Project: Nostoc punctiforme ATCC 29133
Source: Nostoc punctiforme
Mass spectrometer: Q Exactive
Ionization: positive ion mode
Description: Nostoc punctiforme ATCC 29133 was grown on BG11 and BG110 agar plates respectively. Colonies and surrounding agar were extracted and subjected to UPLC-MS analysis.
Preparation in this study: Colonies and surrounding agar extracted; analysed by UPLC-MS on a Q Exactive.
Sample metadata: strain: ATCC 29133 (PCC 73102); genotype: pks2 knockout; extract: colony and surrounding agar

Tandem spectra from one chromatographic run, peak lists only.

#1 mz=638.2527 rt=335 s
mz = [92.0414, 156.0517, 210.0632, 254.0887, 255.0924, 272.0991, 273.1042, 434.1530]
y = [2, 12, 7, 66, 8, 100, 11, 3]

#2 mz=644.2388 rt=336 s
mz = [74.9269, 92.0415, 100.0368, 256.9092, 279.8553, 377.2442, 548.1958, 601.2317, 602.3902, 644.2396]
y = [2, 8, 2, 3, 2, 3, 16, 4, 3, 100]

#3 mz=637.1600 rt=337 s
mz = [101.0605, 156.0519, 204.0513, 210.0627, 254.0887, 272.0991, 421.0854, 434.1521, 547.2099]
y = [2, 12, 3, 8, 66, 100, 3, 4, 4]

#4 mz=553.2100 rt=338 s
mz = [81.0342, 101.0604, 141.0547, 155.0706, 169.0610, 170.0642, 173.0811, 187.0716, 188.0752, 407.1524, 521.1824, 553.2109]
y = [2, 8, 5, 5, 53, 3, 5, 100, 7, 4, 5, 34]

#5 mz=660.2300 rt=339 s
mz = [78.0749, 92.0480, 112.0510, 163.1086, 164.1104, 170.0930, 207.0971, 389.1423, 407.3442, 617.2250, 618.2328, 649.9987, 660.2342]
y = [2, 16, 18, 6, 3, 13, 4, 3, 3, 22, 4, 3, 100]

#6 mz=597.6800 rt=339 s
mz = [85.9771, 92.0483, 97.0291, 101.0599, 118.8788, 126.0554, 138.0552, 139.0586, 140.0683, 144.0658, 168.0656, 169.0607, 173.0928, 186.0762, 231.0982, 301.1404, 302.1358, 333.1771, 373.1722, 445.1934, 462.2185, 463.1773, 498.2162, 516.2301, 517.2350, 539.1979]
y = [3, 6, 42, 3, 3, 12, 100, 5, 70, 20, 23, 3, 22, 16, 12, 5, 31, 18, 13, 24, 12, 6, 5, 47, 12, 5]

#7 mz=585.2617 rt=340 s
mz = [81.0342, 86.0356, 99.0444, 101.0601, 111.0447, 113.0604, 134.0815, 135.0852, 141.0547, 155.0709, 173.0816, 187.0979, 219.1091, 260.1135, 278.1235, 290.1355, 296.1339, 297.1378, 338.1805, 500.2341, 501.2337]
y = [5, 26, 2, 12, 2, 2, 98, 2, 8, 10, 10, 2, 16, 2, 7, 3, 100, 12, 11, 27, 3]

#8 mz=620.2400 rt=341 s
mz = [101.0604, 115.0393, 141.0550, 199.0706, 204.0504, 236.0780, 254.0886, 255.0915, 416.1422, 542.5625]
y = [2, 2, 2, 2, 10, 3, 100, 11, 4, 2]

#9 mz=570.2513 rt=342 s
mz = [78.9296, 92.0479, 101.0603, 128.0457, 155.0698, 204.0986, 228.1270, 238.8474, 352.6672, 405.2083, 521.1861, 539.1940, 553.2090]
y = [5, 14, 7, 100, 7, 11, 7, 8, 7, 7, 31, 34, 38]

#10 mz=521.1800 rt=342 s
mz = [101.0604, 102.0919, 155.0706, 173.0813, 277.1417, 317.1709, 331.1859, 334.1978, 348.2122, 376.2097, 390.2257, 407.1533, 485.3587, 486.3620, 504.2223, 521.1854]
y = [5, 8, 2, 5, 2, 4, 4, 16, 20, 2, 2, 2, 100, 22, 8, 19]

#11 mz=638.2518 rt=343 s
mz = [101.0602, 156.0517, 210.0625, 236.0773, 254.0885, 255.0916, 272.0991, 273.0802, 273.1071, 434.1508]
y = [3, 10, 8, 3, 64, 7, 100, 3, 9, 4]

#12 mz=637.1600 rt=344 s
mz = [156.0517, 210.0626, 236.0777, 254.0885, 272.0990, 434.1520]
y = [11, 7, 3, 64, 100, 4]
